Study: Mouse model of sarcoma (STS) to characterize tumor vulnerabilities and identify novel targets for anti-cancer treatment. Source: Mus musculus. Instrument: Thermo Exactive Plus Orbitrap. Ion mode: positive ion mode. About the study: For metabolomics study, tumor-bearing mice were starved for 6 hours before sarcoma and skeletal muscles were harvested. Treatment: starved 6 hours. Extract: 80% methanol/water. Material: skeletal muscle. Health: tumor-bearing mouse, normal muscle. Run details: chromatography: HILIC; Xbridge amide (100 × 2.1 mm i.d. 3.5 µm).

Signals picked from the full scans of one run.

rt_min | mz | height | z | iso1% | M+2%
1.76 | 286.981 | 1.3e5 | - | - | -
1.76 | 324.160 | 1.3e5 | - | - | -
1.76 | 250.119 | 1.0e5 | - | - | -
1.76 | 174.120 | 1.0e5 | - | - | -
1.76 | 335.212 | 9.0e4 | - | - | -
1.76 | 98.320 | 8.5e4 | - | - | -
1.76 | 298.181 | 7.5e4 | - | - | -
1.76 | 267.186 | 7.3e4 | - | - | -
1.76 | 119.994 | 7.2e4 | - | - | -
1.76 | 177.114 | 7.0e4 | - | - | -
1.76 | 293.115 | 6.8e4 | - | - | -
1.76 | 518.406 | 5.9e4 | - | - | -
1.76 | 310.181 | 5.8e4 | - | - | -
1.76 | 148.025 | 4.9e4 | - | - | -
1.78 | 119.049 | 5.3e5 | 1 | 9 | -
1.78 | 369.170 | 5.0e5 | 1 | 23 | -
1.78 | 270.186 | 4.3e5 | 1 | 19 | -
1.78 | 722.501 | 2.9e5 | 1 | 50 | -
1.78 | 237.112 | 2.6e5 | - | - | -
1.78 | 489.228 | 2.4e5 | 1 | 31 | -
1.78 | 313.238 | 2.3e5 | - | - | -
1.78 | 213.091 | 2.3e5 | - | - | -
1.78 | 295.181 | 2.3e5 | 1 | 28 | -
1.78 | 134.097 | 2.2e5 | - | - | -
1.78 | 249.113 | 2.0e5 | - | - | -
1.78 | 328.249 | 1.9e5 | - | - | -
1.78 | 279.160 | 1.9e5 | - | - | -
1.78 | 506.255 | 1.7e5 | 1 | 29 | -
1.78 | 790.380 | 1.5e5 | - | - | -
1.78 | 446.217 | 1.2e5 | - | - | -
1.78 | 359.988 | 1.2e5 | - | - | -
1.78 | 223.064 | 1.1e5 | - | - | -
1.78 | 199.076 | 1.1e5 | - | - | -
1.78 | 83.049 | 1.1e5 | - | - | -
1.78 | 358.311 | 8.9e4 | - | - | -
1.78 | 354.286 | 8.9e4 | - | - | -
1.78 | 328.155 | 8.7e4 | - | - | -
1.78 | 192.626 | 8.6e4 | - | - | -
1.78 | 308.129 | 8.3e4 | - | - | -
1.78 | 348.275 | 7.8e4 | - | - | -
1.78 | 260.078 | 7.8e4 | - | - | -
1.78 | 482.230 | 7.7e4 | - | - | -
1.78 | 294.207 | 6.7e4 | - | - | -
1.78 | 361.985 | 6.5e4 | - | - | -
1.78 | 376.280 | 6.5e4 | - | - | -
1.78 | 205.086 | 5.6e4 | - | - | -
1.78 | 311.165 | 4.9e4 | - | - | -
1.78 | 145.101 | 4.8e4 | - | - | -
1.80 | 348.290 | 5.3e5 | 1 | 23 | -
1.80 | 398.242 | 5.1e5 | 1 | 18 | -
1.80 | 425.136 | 5.0e5 | 1 | 25 | -
1.80 | 409.162 | 4.8e5 | 1 | 28 | -
1.80 | 202.123 | 4.7e5 | 1 | 17 | -
1.80 | 91.054 | 4.3e5 | - | - | -
1.80 | 138.092 | 4.0e5 | - | - | -
1.80 | 233.111 | 3.8e5 | - | - | -
1.80 | 281.102 | 3.7e5 | 1 | 17 | -
1.80 | 384.244 | 3.2e5 | 1 | 39 | -
1.80 | 93.070 | 2.8e5 | - | - | -
1.80 | 286.238 | 2.5e5 | - | - | -
1.80 | 706.470 | 2.1e5 | 1 | 42 | -
1.80 | 435.168 | 2.1e5 | - | - | -
1.80 | 340.285 | 2.0e5 | - | - | -
1.80 | 207.095 | 1.9e5 | - | - | -
1.80 | 773.494 | 1.8e5 | - | - | -
1.80 | 118.065 | 1.8e5 | - | - | -
1.80 | 429.290 | 1.7e5 | - | - | -
1.80 | 132.081 | 1.7e5 | - | - | -
1.80 | 312.254 | 1.7e5 | - | - | -
1.80 | 158.154 | 1.6e5 | - | - | -
1.80 | 214.159 | 1.6e5 | - | - | -
1.80 | 221.163 | 1.5e5 | - | - | -
1.80 | 600.449 | 1.5e5 | - | - | -
1.80 | 155.155 | 1.5e5 | - | - | -
1.80 | 789.468 | 1.4e5 | 1 | 51 | -
1.80 | 291.186 | 1.4e5 | - | - | -
1.80 | 188.126 | 1.4e5 | - | - | -
1.80 | 611.370 | 1.3e5 | - | - | -
1.80 | 264.196 | 1.3e5 | - | - | -
1.80 | 437.165 | 1.2e5 | - | - | -
1.80 | 261.222 | 1.2e5 | - | - | -
1.80 | 270.243 | 1.1e5 | - | - | -
1.80 | 342.244 | 1.1e5 | - | - | -
1.80 | 399.228 | 1.1e5 | - | - | -
1.80 | 445.322 | 1.1e5 | - | - | -
1.80 | 224.020 | 1.0e5 | - | - | -
1.80 | 276.232 | 1.0e5 | - | - | -
1.80 | 733.422 | 9.9e4 | - | - | -
1.80 | 201.112 | 9.9e4 | - | - | -
1.80 | 358.980 | 9.6e4 | - | - | -
1.80 | 188.123 | 9.4e4 | - | - | -
1.80 | 250.180 | 9.2e4 | - | - | -
1.80 | 336.120 | 8.9e4 | - | - | -
1.80 | 200.201 | 8.8e4 | - | - | -
1.80 | 252.233 | 8.7e4 | - | - | -
1.80 | 226.194 | 8.4e4 | - | - | -
1.80 | 268.999 | 8.3e4 | - | - | -
1.80 | 110.060 | 8.3e4 | - | - | -
1.80 | 376.321 | 8.0e4 | - | - | -
1.80 | 204.139 | 7.7e4 | - | - | -
1.80 | 240.196 | 7.7e4 | - | - | -
1.80 | 310.238 | 7.6e4 | - | - | -
1.80 | 284.973 | 7.5e4 | - | - | -
1.80 | 223.950 | 7.3e4 | - | - | -
1.80 | 463.199 | 7.3e4 | - | - | -
1.80 | 357.216 | 7.2e4 | - | - | -
1.80 | 457.278 | 7.1e4 | - | - | -
1.80 | 135.117 | 7.0e4 | - | - | -
1.80 | 222.042 | 6.9e4 | - | - | -
1.80 | 474.250 | 6.8e4 | - | - | -
1.80 | 297.083 | 6.6e4 | - | - | -
1.80 | 449.349 | 6.2e4 | - | - | -
1.80 | 175.112 | 6.1e4 | - | - | -
1.80 | 174.630 | 6.1e4 | - | - | -
1.80 | 169.990 | 6.0e4 | - | - | -
1.80 | 157.101 | 5.4e4 | - | - | -
1.80 | 83.085 | 5.3e4 | - | - | -
1.80 | 159.117 | 5.3e4 | - | - | -
1.80 | 163.076 | 5.3e4 | - | - | -
1.80 | 449.325 | 5.1e4 | - | - | -
1.80 | 226.217 | 5.1e4 | - | - | -
1.80 | 285.204 | 4.7e4 | - | - | -
1.80 | 113.060 | 4.4e4 | - | - | -
1.82 | 298.275 | 5.1e5 | 1 | 18 | -
1.82 | 272.259 | 4.7e5 | 1 | 16 | -
1.82 | 208.134 | 3.7e5 | - | - | -
1.82 | 173.111 | 3.5e5 | - | - | -
1.82 | 345.233 | 3.4e5 | 1 | 24 | -
1.82 | 336.232 | 3.4e5 | 1 | 32 | -
1.82 | 294.243 | 3.3e5 | - | - | -
1.82 | 228.232 | 3.3e5 | - | - | -
1.82 | 455.172 | 3.0e5 | 1 | 23 | -
1.82 | 201.117 | 2.9e5 | - | - | -
1.82 | 654.333 | 2.8e5 | 1 | 26 | -
1.82 | 166.112 | 2.6e5 | - | - | -
1.82 | 342.301 | 2.4e5 | - | - | -
1.82 | 147.095 | 2.1e5 | - | - | -
1.82 | 458.348 | 2.1e5 | - | - | -
1.82 | 200.144 | 2.0e5 | - | - | -
1.82 | 502.374 | 1.8e5 | 1 | 36 | -
1.82 | 300.993 | 1.7e5 | - | - | -
1.82 | 352.264 | 1.7e5 | - | - | -
1.82 | 258.207 | 1.5e5 | - | - | -
1.82 | 186.128 | 1.4e5 | - | - | -
1.82 | 242.212 | 1.2e5 | - | - | -
1.82 | 304.182 | 1.2e5 | - | - | -
1.82 | 251.981 | 1.2e5 | - | - | -
1.82 | 292.228 | 1.1e5 | - | - | -
1.82 | 359.212 | 1.1e5 | - | - | -
1.82 | 420.311 | 1.0e5 | - | - | -
1.82 | 339.232 | 1.0e5 | - | - | -
1.82 | 480.338 | 1.0e5 | - | - | -
1.82 | 354.243 | 1.0e5 | - | - | -
1.82 | 314.269 | 1.0e5 | - | - | -
1.82 | 198.128 | 9.9e4 | - | - | -
1.82 | 144.081 | 9.5e4 | - | - | -
1.82 | 314.248 | 9.5e4 | - | - | -
1.82 | 353.268 | 9.0e4 | - | - | -
1.82 | 247.178 | 8.8e4 | - | - | -
1.82 | 172.170 | 8.8e4 | - | - | -
1.82 | 364.285 | 8.5e4 | - | - | -
1.82 | 222.149 | 8.5e4 | - | - | -
1.82 | 246.149 | 8.3e4 | - | - | -
1.82 | 239.031 | 8.3e4 | - | - | -
1.82 | 94.065 | 8.1e4 | - | - | -
1.82 | 349.264 | 7.9e4 | - | - | -
1.82 | 216.175 | 7.8e4 | - | - | -
1.82 | 195.122 | 7.7e4 | - | - | -
1.82 | 377.223 | 7.4e4 | - | - | -
1.82 | 261.197 | 7.2e4 | - | - | -
1.82 | 290.212 | 6.7e4 | - | - | -
1.82 | 466.234 | 6.4e4 | - | - | -
1.82 | 379.284 | 6.3e4 | - | - | -
1.82 | 184.170 | 6.1e4 | - | - | -
1.82 | 131.086 | 6.0e4 | - | - | -
1.82 | 212.201 | 5.6e4 | - | - | -
1.82 | 123.081 | 5.5e4 | - | - | -
1.82 | 253.979 | 5.4e4 | - | - | -
1.82 | 103.054 | 5.4e4 | - | - | -
1.82 | 224.128 | 5.3e4 | - | - | -
1.82 | 195.138 | 4.6e4 | - | - | -
1.82 | 107.049 | 4.6e4 | - | - | -
1.84 | 263.237 | 5.3e5 | 1 | 21 | -
1.84 | 178.112 | 3.3e5 | - | - | -
1.84 | 254.248 | 3.0e5 | - | - | -
1.84 | 86.097 | 2.8e5 | - | - | -
1.84 | 109.101 | 2.1e5 | - | - | -
1.84 | 324.290 | 2.0e5 | - | - | -
1.84 | 446.316 | 1.8e5 | - | - | -
1.84 | 426.301 | 1.8e5 | - | - | -
1.84 | 363.280 | 1.8e5 | - | - | -
1.84 | 86.006 | 1.8e5 | - | - | -
1.84 | 133.080 | 1.5e5 | - | - | -
1.84 | 245.227 | 1.1e5 | - | - | -
1.84 | 355.285 | 8.7e4 | - | - | -
1.84 | 177.128 | 8.2e4 | - | - | -
1.84 | 74.071 | 8.0e4 | - | - | -
1.84 | 81.070 | 7.8e4 | - | - | -
1.84 | 331.234 | 7.7e4 | - | - | -
1.84 | 193.159 | 7.2e4 | - | - | -
1.84 | 319.181 | 7.1e4 | - | - | -
1.84 | 133.101 | 6.3e4 | - | - | -
1.84 | 188.144 | 6.2e4 | - | - | -
1.84 | 347.212 | 6.1e4 | - | - | -
1.84 | 83.086 | 6.0e4 | - | - | -
1.84 | 237.149 | 5.9e4 | - | - | -
1.84 | 137.060 | 5.1e4 | - | - | -
1.84 | 361.228 | 5.1e4 | - | - | -
1.86 | 387.280 | 4.7e5 | 1 | 27 | -
1.86 | 300.200 | 3.6e5 | 2 | 40 | -
1.86 | 158.097 | 3.1e5 | - | - | -
1.86 | 193.131 | 3.1e5 | - | - | -
1.86 | 215.096 | 2.9e5 | - | - | -
1.86 | 355.217 | 2.9e5 | - | - | -
1.86 | 211.123 | 2.0e5 | - | - | -
1.86 | 220.145 | 1.7e5 | - | - | -
1.86 | 214.180 | 1.6e5 | - | - | -
1.86 | 546.401 | 1.4e5 | - | - | -
1.86 | 222.113 | 1.2e5 | - | - | -
1.86 | 95.086 | 1.2e5 | - | - | -
1.86 | 590.427 | 1.1e5 | - | - | -
1.86 | 200.165 | 1.0e5 | - | - | -
1.86 | 286.181 | 9.8e4 | - | - | -
1.86 | 163.133 | 7.7e4 | - | - | -
1.86 | 238.121 | 7.3e4 | - | - | -
1.86 | 634.453 | 7.0e4 | - | - | -
1.86 | 186.149 | 5.4e4 | - | - | -
1.86 | 123.117 | 5.0e4 | - | - | -
1.86 | 107.086 | 4.9e4 | - | - | -
1.86 | 135.081 | 4.6e4 | - | - | -
1.88 | 599.391 | 3.0e5 | 1 | 30 | -
1.88 | 89.071 | 2.7e5 | - | - | -
1.88 | 172.147 | 2.3e5 | - | - | -
1.88 | 119.064 | 2.3e5 | - | - | -
1.88 | 623.349 | 1.8e5 | - | - | -
1.88 | 219.175 | 1.8e5 | - | - | -
1.88 | 282.073 | 1.5e5 | - | - | -
1.88 | 526.315 | 1.5e5 | - | - | -
1.88 | 414.321 | 1.4e5 | - | - | -
1.88 | 324.084 | 1.3e5 | - | - | -
1.88 | 198.185 | 1.3e5 | - | - | -
1.88 | 294.280 | 1.2e5 | - | - | -
1.88 | 187.144 | 1.1e5 | - | - | -
1.88 | 361.274 | 1.1e5 | - | - | -
1.88 | 172.133 | 9.6e4 | - | - | -
1.88 | 299.191 | 8.8e4 | - | - | -
1.88 | 359.249 | 8.1e4 | - | - | -
1.88 | 300.305 | 7.8e4 | - | - | -
1.88 | 373.265 | 5.2e4 | - | - | -
1.90 | 370.296 | 4.5e5 | - | - | -
1.90 | 396.311 | 3.4e5 | - | - | -
1.90 | 344.280 | 3.1e5 | 1 | 21 | -
1.90 | 364.191 | 2.3e5 | 1 | 25 | -
1.90 | 524.299 | 1.5e5 | - | - | -
1.90 | 372.311 | 1.4e5 | - | - | -
1.90 | 330.949 | 1.3e5 | - | - | -
1.90 | 99.980 | 1.2e5 | - | - | -
1.90 | 302.918 | 7.3e4 | - | - | -
1.92 | 342.264 | 1.5e5 | - | - | -
1.92 | 212.165 | 8.4e4 | - | - | -
1.92 | 386.290 | 7.0e4 | - | - | -
1.92 | 155.975 | 4.2e4 | - | - | -
1.92 | 148.040 | 3.9e4 | - | - | -
1.92 | 323.110 | 3.7e4 | - | - | -
1.94 | 316.249 | 2.4e5 | - | - | -
1.94 | 82.537 | 1.9e5 | - | - | -
1.94 | 181.029 | 1.1e5 | - | - | -
1.94 | 123.041 | 1.0e5 | - | - | -
1.94 | 274.275 | 9.1e4 | - | - | -
1.94 | 156.984 | 6.5e4 | - | - | -
1.94 | 94.045 | 5.6e4 | - | - | -
1.94 | 308.205 | 3.6e4 | - | - | -
1.96 | 125.025 | 2.3e5 | - | - | -
1.96 | 222.059 | 2.1e5 | - | - | -
1.96 | 101.009 | 1.8e5 | - | - | -
1.96 | 82.014 | 1.5e5 | - | - | -
1.96 | 82.998 | 1.3e5 | - | - | -
1.96 | 102.968 | 6.4e4 | - | - | -
1.96 | 97.992 | 6.0e4 | - | - | -
1.96 | 314.233 | 5.6e4 | - | - | -
1.96 | 198.149 | 5.5e4 | - | - | -
1.96 | 183.062 | 5.0e4 | - | - | -
1.96 | 328.234 | 4.7e4 | - | - | -
1.96 | 89.079 | 4.2e4 | - | - | -
1.96 | 233.092 | 3.6e4 | - | - | -
1.96 | 127.098 | 3.0e4 | - | - | -
1.98 | 143.118 | 5.1e5 | - | - | -
1.98 | 158.013 | 4.5e5 | 1 | 17 | -
1.98 | 136.062 | 4.2e5 | - | - | -
1.98 | 194.082 | 3.8e5 | 1 | 11 | -
1.98 | 143.036 | 2.5e5 | - | - | -
1.98 | 116.986 | 2.3e5 | - | - | -
1.98 | 181.026 | 2.2e5 | - | - | -
1.98 | 115.958 | 2.0e5 | - | - | -
1.98 | 195.062 | 1.9e5 | - | - | -
1.98 | 288.218 | 1.6e5 | - | - | -
1.98 | 166.052 | 1.6e5 | - | - | -
1.98 | 382.311 | 1.4e5 | 1 | 29 | -
1.98 | 131.118 | 1.0e5 | - | - | -
1.98 | 128.107 | 1.0e5 | - | - | -
1.98 | 172.046 | 9.6e4 | - | - | -
1.98 | 143.004 | 9.1e4 | - | - | -
1.98 | 136.025 | 8.9e4 | - | - | -
1.98 | 154.035 | 8.6e4 | - | - | -
1.98 | 160.046 | 8.6e4 | - | - | -
1.98 | 161.075 | 7.9e4 | - | - | -
1.98 | 282.294 | 7.5e4 | - | - | -
1.98 | 101.977 | 7.2e4 | - | - | -
1.98 | 74.931 | 6.7e4 | - | - | -
1.98 | 125.071 | 6.7e4 | - | - | -
1.98 | 100.024 | 6.6e4 | - | - | -
1.98 | 198.053 | 6.5e4 | - | - | -
1.98 | 283.264 | 6.3e4 | - | - | -
1.98 | 188.023 | 6.1e4 | - | - | -
1.98 | 84.045 | 6.0e4 | - | - | -
1.98 | 170.013 | 5.9e4 | - | - | -
1.98 | 122.081 | 5.8e4 | - | - | -
1.98 | 100.112 | 5.8e4 | - | - | -
1.98 | 104.071 | 5.5e4 | - | - | -
1.98 | 325.322 | 5.2e4 | - | - | -
1.98 | 76.039 | 5.2e4 | - | - | -
1.98 | 190.012 | 5.0e4 | - | - | -
1.98 | 213.152 | 4.9e4 | - | - | -
1.98 | 432.280 | 4.8e4 | - | - | -
1.98 | 173.030 | 4.8e4 | - | - | -
1.98 | 325.223 | 4.8e4 | - | - | -
1.98 | 119.019 | 4.7e4 | - | - | -
1.98 | 86.060 | 4.7e4 | - | - | -
1.98 | 178.123 | 4.6e4 | - | - | -
1.98 | 172.097 | 4.6e4 | - | - | -
1.98 | 314.218 | 4.4e4 | - | - | -
1.98 | 267.181 | 4.3e4 | - | - | -
1.98 | 260.186 | 4.3e4 | - | - | -
1.98 | 151.033 | 4.2e4 | - | - | -
1.98 | 119.988 | 4.2e4 | - | - | -
1.98 | 236.092 | 4.1e4 | - | - | -
1.98 | 132.984 | 3.9e4 | - | - | -
1.98 | 130.159 | 3.8e4 | - | - | -
1.98 | 202.048 | 3.7e4 | - | - | -
1.98 | 554.177 | 3.7e4 | - | - | -
1.98 | 204.124 | 3.0e4 | - | - | -
1.98 | 130.087 | 2.9e4 | - | - | -
1.98 | 115.095 | 2.6e4 | - | - | -
2.00 | 322.272 | 4.1e5 | 1 | 20 | -
2.00 | 327.337 | 2.6e5 | - | - | -
2.00 | 520.369 | 1.9e5 | 1 | 40 | -
2.00 | 345.348 | 1.8e5 | - | - | -
2.00 | 334.275 | 1.7e5 | - | - | -
2.00 | 152.048 | 1.0e5 | - | - | -
2.00 | 561.536 | 7.2e4 | - | - | -
2.00 | 105.034 | 6.2e4 | - | - | -
2.00 | 75.071 | 5.5e4 | - | - | -
2.00 | 111.067 | 5.5e4 | - | - | -
2.00 | 599.573 | 5.4e4 | - | - | -
2.00 | 634.453 | 4.4e4 | - | - | -
2.00 | 99.092 | 3.7e4 | - | - | -
2.04 | 398.306 | 3.4e5 | 1 | 29 | -
2.04 | 304.262 | 2.1e5 | 1 | 21 | -
2.04 | 300.313 | 5.5e4 | - | - | -
2.04 | 294.222 | 3.8e4 | - | - | -
2.04 | 380.352 | 3.8e4 | - | - | -
2.06 | 441.789 | 2.7e5 | 2 | 63 | -
2.06 | 265.253 | 2.5e5 | 1 | 21 | -
2.06 | 270.280 | 2.3e5 | 1 | 19 | -
2.06 | 537.536 | 1.3e5 | 1 | 34 | -
2.06 | 247.242 | 7.1e4 | - | - | -
2.06 | 581.562 | 5.8e4 | - | - | -
2.06 | 70.569 | 3.9e4 | - | - | -
2.06 | 403.311 | 3.8e4 | - | - | -
2.06 | 213.170 | 3.5e4 | - | - | -
2.08 | 314.306 | 2.2e5 | 1 | 19 | -
2.08 | 544.370 | 2.0e5 | 1 | 43 | -
2.08 | 296.295 | 1.3e5 | 1 | 20 | -
2.08 | 240.072 | 6.8e4 | - | - | -
2.08 | 528.338 | 6.6e4 | 1 | 47 | -
2.08 | 348.312 | 5.5e4 | - | - | -
2.08 | 74.060 | 4.8e4 | - | - | -
2.08 | 335.278 | 4.5e4 | - | - | -
2.08 | 788.617 | 4.2e4 | - | - | -
2.08 | 264.673 | 4.1e4 | - | - | -
2.08 | 114.055 | 3.2e4 | - | - | -
2.08 | 112.087 | 2.8e4 | - | - | -
2.10 | 331.285 | 2.5e5 | 1 | 19 | -
2.10 | 313.274 | 1.1e5 | - | - | -
2.10 | 145.097 | 9.3e4 | - | - | -
2.10 | 72.045 | 7.3e4 | - | - | -
2.10 | 96.045 | 7.0e4 | - | - | -
2.10 | 388.255 | 6.7e4 | - | - | -
2.10 | 146.118 | 6.1e4 | - | - | -
2.10 | 245.132 | 4.7e4 | - | - | -
2.10 | 201.124 | 4.2e4 | - | - | -
2.10 | 327.202 | 3.8e4 | - | - | -
2.10 | 134.064 | 3.5e4 | - | - | -
2.10 | 813.685 | 3.2e4 | - | - | -
2.10 | 337.143 | 2.8e4 | - | - | -
2.10 | 628.607 | 2.7e4 | - | - | -
2.10 | 166.087 | 2.6e4 | - | - | -
2.10 | 521.336 | 2.6e4 | - | - | -
2.10 | 159.059 | 2.5e4 | - | - | -
2.12 | 117.102 | 2.6e5 | - | - | -
